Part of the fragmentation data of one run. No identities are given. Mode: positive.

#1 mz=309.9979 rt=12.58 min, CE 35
>50% | 246.018, 267.957, 282.034
10-50% | 202.111, 204.037, 209.139, 244.024, 245.054, 247.126, 281.115, 283.088
<10% | 177.070, 267.103, 280.010

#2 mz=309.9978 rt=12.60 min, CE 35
>50% | 246.020, 267.959, 282.005
10-50% | 202.021, 204.077, 244.049, 245.014, 247.058, 281.185, 283.117
<10% | 177.083, 209.219, 267.083, 280.040

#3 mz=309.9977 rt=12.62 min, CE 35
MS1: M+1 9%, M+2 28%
>50% | 246.029, 267.930, 281.993
10-50% | 202.100, 204.006, 209.086, 243.983, 245.043, 247.060, 281.154, 283.071
<10% | 267.033, 268.945, 279.959

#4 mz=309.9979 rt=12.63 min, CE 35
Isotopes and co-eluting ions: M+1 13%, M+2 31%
>50% | 246.044, 267.970, 282.050
10-50% | 202.011, 204.042, 209.090, 244.051, 245.088, 247.028, 267.242, 281.106, 283.145
<10% | 177.107, 268.963

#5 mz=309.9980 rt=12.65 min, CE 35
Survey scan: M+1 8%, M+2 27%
>50% | 246.080, 267.900, 281.961
10-50% | 202.034, 204.043, 244.045, 245.096, 247.064, 267.130, 280.973, 282.971
<10% | 209.096, 269.049, 280.003

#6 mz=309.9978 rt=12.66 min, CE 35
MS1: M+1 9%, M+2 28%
>50% | 246.046, 267.954, 282.038
10-50% | 202.024, 203.978, 209.146, 243.986, 244.984, 247.144, 281.098, 283.080
<10% | 175.148, 176.957, 269.010

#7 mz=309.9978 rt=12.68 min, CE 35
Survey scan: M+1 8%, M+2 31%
>50% | 246.026, 267.903, 281.976
10-50% | 202.058, 204.028, 244.022, 245.088, 247.124, 280.969
<10% | 177.079, 209.045, 210.115, 267.011, 283.117

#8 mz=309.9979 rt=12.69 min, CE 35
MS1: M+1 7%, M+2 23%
>50% | 246.067, 267.931, 281.984
10-50% | 202.047, 204.071, 244.040, 245.107, 247.063, 280.980, 283.084
<10% | 209.066, 210.066, 267.120, 279.968

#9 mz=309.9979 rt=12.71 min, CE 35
>50% | 246.000, 268.058, 282.008
10-50% | 201.993, 203.990, 244.029, 245.018, 247.068, 267.224, 281.129, 283.062
<10% | 177.061, 209.217, 211.199

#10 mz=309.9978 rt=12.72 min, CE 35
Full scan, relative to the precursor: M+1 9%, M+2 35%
>50% | 246.041, 267.880, 281.981
10-50% | 202.077, 204.076, 244.059, 245.038, 247.200, 280.933, 283.081
<10% | 177.063, 208.139, 209.116, 266.891

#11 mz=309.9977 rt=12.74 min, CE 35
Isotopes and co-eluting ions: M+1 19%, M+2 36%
>50% | 246.064, 267.903, 282.024
10-50% | 202.101, 204.027, 209.204, 244.075, 245.081, 247.118, 267.169, 281.147, 283.105
<10% | 177.079, 208.147

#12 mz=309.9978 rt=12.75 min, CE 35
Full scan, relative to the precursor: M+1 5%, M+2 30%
>50% | 246.050, 267.946, 282.020
10-50% | 202.030, 203.981, 244.064, 245.087, 247.062, 281.230, 283.138
<10% | 177.111, 208.112, 209.082, 266.972

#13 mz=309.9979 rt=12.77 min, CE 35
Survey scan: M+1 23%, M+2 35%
>50% | 246.086, 267.928, 282.008
10-50% | 202.009, 204.000, 209.189, 244.063, 245.149, 247.077, 279.987, 281.067, 283.125
<10% | 177.018, 267.095

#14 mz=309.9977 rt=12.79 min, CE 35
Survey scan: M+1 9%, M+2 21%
>50% | 246.055, 267.955, 282.026
10-50% | 202.022, 204.087, 244.003, 245.039, 247.063, 267.264, 281.029, 282.995
<10% | 177.027, 208.171, 209.232

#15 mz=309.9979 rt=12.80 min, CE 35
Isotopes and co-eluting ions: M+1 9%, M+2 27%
>50% | 246.070, 267.913, 281.998
10-50% | 202.011, 204.027, 244.012, 245.026, 247.179, 267.104, 281.090, 283.044
<10% | 177.140, 209.184, 269.061

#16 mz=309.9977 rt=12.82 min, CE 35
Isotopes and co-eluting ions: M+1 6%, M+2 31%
>50% | 246.050, 267.905, 281.990
10-50% | 202.009, 203.953, 209.173, 244.055, 245.110, 247.103, 281.202, 283.078
<10% | 177.062, 266.973, 268.912

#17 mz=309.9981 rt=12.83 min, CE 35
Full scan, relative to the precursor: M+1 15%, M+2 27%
>50% | 246.105, 267.937, 281.984
10-50% | 202.008, 204.107, 244.069, 245.042, 247.061, 281.037
<10% | 209.163, 267.105, 269.002, 280.005, 282.971

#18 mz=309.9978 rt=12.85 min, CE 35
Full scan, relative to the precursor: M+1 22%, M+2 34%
>50% | 246.103, 267.917, 281.979
10-50% | 201.981, 204.060, 209.142, 244.055, 245.089, 247.178, 267.102, 281.096, 283.080
<10% | 177.155, 208.128

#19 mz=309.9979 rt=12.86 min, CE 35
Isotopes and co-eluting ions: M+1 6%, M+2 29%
>50% | 246.033, 267.988, 282.059
10-50% | 202.089, 204.006, 209.225, 244.051, 245.076, 247.107, 281.114, 283.109
<10% | 177.072, 211.193, 266.992

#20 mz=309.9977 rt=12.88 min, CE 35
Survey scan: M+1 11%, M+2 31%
>50% | 246.064, 267.939, 282.017
10-50% | 202.065, 204.012, 209.056, 244.072, 245.065, 247.160, 281.192, 283.070
<10% | 177.104, 266.899, 269.018

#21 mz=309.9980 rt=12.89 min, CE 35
>50% | 246.044, 268.010, 282.029
10-50% | 202.005, 204.049, 244.068, 244.974, 247.090, 281.174
<10% | 208.205, 209.219, 267.102, 268.958, 282.977

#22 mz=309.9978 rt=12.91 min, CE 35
>50% | 246.068, 267.933, 281.963
10-50% | 201.971, 203.979, 244.026, 245.030, 247.166, 280.964, 283.093
<10% | 177.127, 209.122, 266.988, 279.984

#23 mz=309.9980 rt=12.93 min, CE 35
>50% | 246.102, 267.919, 281.966
10-50% | 202.023, 203.981, 244.032, 245.026, 247.106, 267.048, 280.960, 283.096
<10% | 177.170, 203.219, 209.225

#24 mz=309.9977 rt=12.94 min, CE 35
>50% | 246.085, 267.975, 281.979
10-50% | 202.084, 204.121, 244.058, 245.058, 247.081, 267.206, 281.182, 283.015
<10% | 177.100, 209.141, 269.108

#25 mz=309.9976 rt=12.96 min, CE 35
>50% | 246.066, 268.057, 282.032
10-50% | 202.009, 203.999, 244.010, 245.035, 247.161, 280.008, 281.148, 282.964
<10% | 175.096, 176.914, 209.130

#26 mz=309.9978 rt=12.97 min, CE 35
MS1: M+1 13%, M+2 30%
>50% | 246.039, 267.933, 282.022
10-50% | 202.037, 204.009, 209.076, 244.036, 245.043, 247.114, 281.037, 283.083
<10% | 177.122, 267.083, 280.012

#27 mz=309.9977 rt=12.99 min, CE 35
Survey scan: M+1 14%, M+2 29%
>50% | 246.082, 267.937, 282.009
10-50% | 202.002, 204.028, 244.020, 245.068, 247.178, 281.078, 282.999
<10% | 208.123, 209.124, 269.027, 280.037

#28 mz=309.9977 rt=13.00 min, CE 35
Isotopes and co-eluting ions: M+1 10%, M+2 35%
>50% | 246.049, 267.938, 281.984
10-50% | 177.070, 202.076, 204.156, 243.989, 245.017, 247.171, 281.050, 283.070
<10% | 209.198, 210.207, 266.949

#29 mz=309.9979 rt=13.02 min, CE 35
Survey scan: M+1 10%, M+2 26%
>50% | 246.029, 267.998, 282.049
10-50% | 201.976, 203.985, 244.023, 245.117, 247.050, 267.242, 279.986, 281.317
<10% | 177.064, 209.154, 283.115

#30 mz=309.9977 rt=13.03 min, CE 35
>50% | 246.086, 267.885, 281.983
10-50% | 202.074, 204.001, 244.035, 245.063, 247.174, 281.223, 282.980
<10% | 177.160, 208.107, 209.173, 266.977

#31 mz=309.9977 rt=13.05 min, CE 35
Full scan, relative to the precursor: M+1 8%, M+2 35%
>50% | 246.032, 267.965, 282.029
10-50% | 202.105, 203.974, 244.068, 245.019, 247.043, 281.116
<10% | 177.012, 209.126, 267.126, 280.019, 283.115

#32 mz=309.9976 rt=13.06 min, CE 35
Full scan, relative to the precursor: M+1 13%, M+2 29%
>50% | 246.012, 268.024, 282.023
10-50% | 202.054, 203.954, 244.031, 245.065, 247.024, 281.142, 283.129
<10% | 177.082, 209.176, 267.087, 269.053

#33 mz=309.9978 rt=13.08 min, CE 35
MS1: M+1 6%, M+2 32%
>50% | 246.035, 267.918, 281.993
10-50% | 203.969, 209.138, 244.037, 245.053, 247.134, 281.179, 283.068
<10% | 177.053, 201.976, 203.258, 267.102

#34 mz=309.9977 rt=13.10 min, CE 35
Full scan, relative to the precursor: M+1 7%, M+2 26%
>50% | 246.059, 267.946, 281.995
10-50% | 201.992, 203.983, 244.049, 245.100, 247.116, 267.057, 280.988, 282.984
<10% | 177.138, 209.205, 279.995

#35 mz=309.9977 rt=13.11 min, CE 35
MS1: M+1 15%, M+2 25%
>50% | 246.066, 267.936, 281.994
10-50% | 202.127, 204.015, 209.086, 244.059, 245.034, 247.091, 267.057, 281.282
<10% | 177.069, 208.052, 283.000

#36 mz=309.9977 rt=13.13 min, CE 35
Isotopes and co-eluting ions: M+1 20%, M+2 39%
>50% | 246.015, 267.952, 282.023
10-50% | 202.019, 204.080, 209.097, 244.043, 245.079, 247.053, 281.171, 283.011
<10% | 177.119, 267.134, 280.014

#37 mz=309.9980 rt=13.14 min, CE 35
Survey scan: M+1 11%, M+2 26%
>50% | 246.096, 267.917, 282.014
10-50% | 202.064, 204.006, 244.033, 245.073, 247.097, 281.191, 283.052
<10% | 177.141, 209.184, 266.909, 268.912

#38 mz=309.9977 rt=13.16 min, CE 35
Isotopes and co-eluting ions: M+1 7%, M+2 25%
>50% | 245.990, 267.928, 282.033
10-50% | 202.118, 204.059, 244.052, 245.000, 247.020, 267.248, 281.174, 283.185
<10% | 177.097, 208.118, 209.168

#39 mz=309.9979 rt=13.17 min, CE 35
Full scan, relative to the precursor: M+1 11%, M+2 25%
>50% | 246.036, 267.822, 281.983
10-50% | 201.977, 204.077, 244.037, 245.046, 247.064, 280.980, 283.139
<10% | 175.063, 177.121, 209.047, 268.931

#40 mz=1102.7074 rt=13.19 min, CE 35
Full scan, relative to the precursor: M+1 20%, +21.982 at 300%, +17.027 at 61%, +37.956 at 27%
>50% | 665.269
10-50% | 485.246, 647.306, 666.217, 892.390, 1043.388, 1044.431, 1083.578, 1084.552
<10% | 486.249, 607.279, 648.268, 891.441, 893.445

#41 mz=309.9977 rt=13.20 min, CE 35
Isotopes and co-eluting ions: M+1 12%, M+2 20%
>50% | 246.024, 267.951, 281.977
10-50% | 202.015, 203.965, 244.045, 245.112, 247.023, 281.129
<10% | 208.109, 209.095, 266.988, 269.020, 283.027

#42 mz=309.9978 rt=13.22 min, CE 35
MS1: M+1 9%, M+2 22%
>50% | 246.035, 267.948, 282.027
10-50% | 202.096, 204.022, 244.054, 245.029, 247.014, 281.133, 283.097
<10% | 177.062, 202.999, 207.956, 209.062

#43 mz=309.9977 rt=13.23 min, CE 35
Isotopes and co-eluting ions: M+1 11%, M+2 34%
>50% | 246.052, 267.838, 282.013
10-50% | 202.052, 204.108, 209.162, 244.046, 245.096, 247.073, 280.007, 281.189, 283.142
<10% | 175.087, 177.133

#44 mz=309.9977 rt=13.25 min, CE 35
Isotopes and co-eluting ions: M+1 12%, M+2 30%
>50% | 246.046, 267.951, 281.996
10-50% | 202.104, 204.037, 244.061, 245.064, 247.121, 280.974, 283.106
<10% | 208.182, 209.148, 210.190, 266.988

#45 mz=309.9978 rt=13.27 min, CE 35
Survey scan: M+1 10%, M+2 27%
>50% | 246.080, 267.888, 281.968
10-50% | 201.974, 204.119, 244.051, 245.046, 247.152, 280.980, 283.059
<10% | 209.237, 266.897, 268.996, 279.981

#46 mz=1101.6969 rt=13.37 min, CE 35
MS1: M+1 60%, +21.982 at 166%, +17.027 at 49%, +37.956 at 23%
>50% | 665.275
10-50% | 485.318, 607.273, 647.259, 666.307, 892.368, 1043.457, 1083.622, 1084.676
<10% | 339.218, 486.288, 648.316, 891.336, 1044.436

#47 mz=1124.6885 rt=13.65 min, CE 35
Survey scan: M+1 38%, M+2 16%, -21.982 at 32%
>50% | 1065.559, 1066.616
10-50% | 1067.631, 1105.600, 1106.675
<10% | 994.547, 995.586, 1037.575, 1038.654, 1095.573, 1096.657, 1107.691

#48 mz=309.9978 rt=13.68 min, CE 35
>50% | 246.083, 267.924, 281.993
10-50% | 202.064, 204.063, 244.097, 245.184, 247.193, 281.291, 282.994
<10% | 208.078, 209.140, 267.130, 280.053

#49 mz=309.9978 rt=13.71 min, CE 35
>50% | 246.017, 267.929, 282.006
10-50% | 202.061, 204.057, 243.970, 245.101, 247.135, 281.170
<10% | 177.094, 209.186, 266.949, 280.199, 283.088

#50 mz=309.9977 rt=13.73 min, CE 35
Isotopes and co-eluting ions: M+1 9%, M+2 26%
>50% | 246.044, 267.925, 281.986
10-50% | 202.010, 203.960, 244.023, 245.090, 247.035, 281.174, 283.094
<10% | 177.082, 209.104, 267.106, 268.989

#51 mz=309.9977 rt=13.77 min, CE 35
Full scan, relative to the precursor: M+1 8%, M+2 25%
>50% | 246.085, 267.950, 281.972
10-50% | 202.068, 204.022, 209.085, 244.035, 245.043, 247.100, 280.972, 283.059
<10% | 175.029, 203.171, 267.138

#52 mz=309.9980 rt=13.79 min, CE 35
>50% | 246.067, 268.001, 282.022
10-50% | 202.077, 204.039, 209.146, 244.050, 245.049, 247.155, 267.244, 281.037, 283.026
<10% | 175.107, 177.117

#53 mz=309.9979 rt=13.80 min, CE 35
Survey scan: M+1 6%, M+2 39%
>50% | 246.057, 267.979, 281.987
10-50% | 201.959, 204.011, 244.026, 245.094, 247.121, 280.987
<10% | 209.058, 267.062, 269.030, 279.891, 283.109

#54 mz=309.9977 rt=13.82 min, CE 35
>50% | 246.020, 268.069, 282.031
10-50% | 202.067, 204.039, 243.991, 245.049, 247.114, 267.211, 281.153, 283.087
<10% | 208.106, 209.118, 280.011

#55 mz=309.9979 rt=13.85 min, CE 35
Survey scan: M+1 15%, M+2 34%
>50% | 246.086, 267.881, 281.974
10-50% | 202.110, 204.074, 244.068, 245.114, 247.221, 281.301, 282.995
<10% | 208.070, 209.119, 267.027, 268.897

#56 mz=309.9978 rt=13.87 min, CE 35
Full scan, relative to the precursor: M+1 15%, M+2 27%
>50% | 246.076, 267.941, 281.971
10-50% | 202.025, 204.008, 244.089, 245.124, 247.066, 267.184, 280.990, 283.058
<10% | 177.119, 208.135, 209.128

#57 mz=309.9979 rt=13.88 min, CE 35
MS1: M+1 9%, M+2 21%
>50% | 246.036, 267.963, 281.980
10-50% | 202.001, 204.011, 244.004, 245.073, 247.026, 280.990, 282.989
<10% | 177.080, 209.173, 267.034, 280.010

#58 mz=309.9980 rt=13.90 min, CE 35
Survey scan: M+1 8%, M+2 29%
>50% | 246.054, 267.931, 281.954
10-50% | 202.016, 204.083, 244.005, 245.028, 247.064, 280.985, 282.993
<10% | 177.088, 209.066, 267.075, 280.085

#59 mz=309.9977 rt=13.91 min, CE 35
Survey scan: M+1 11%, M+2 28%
>50% | 246.049, 267.973, 282.018
10-50% | 202.004, 204.082, 244.005, 245.096, 247.136, 281.021, 283.057
<10% | 177.059, 209.147, 267.108, 280.024

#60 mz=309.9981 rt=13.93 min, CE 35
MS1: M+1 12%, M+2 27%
>50% | 246.085, 267.902, 281.969
10-50% | 204.006, 209.057, 244.024, 245.070, 247.189, 280.967, 282.996
<10% | 177.066, 202.099, 266.954, 268.923

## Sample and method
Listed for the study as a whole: Arabidopsis thaliana, blank sample
Acquired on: LTQ-FT (Thermo Fisher Scientific)
This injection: tissue: leaf; ecotype: Col-0; organism: Arabidopsis thaliana; genotype: wild-type
Study: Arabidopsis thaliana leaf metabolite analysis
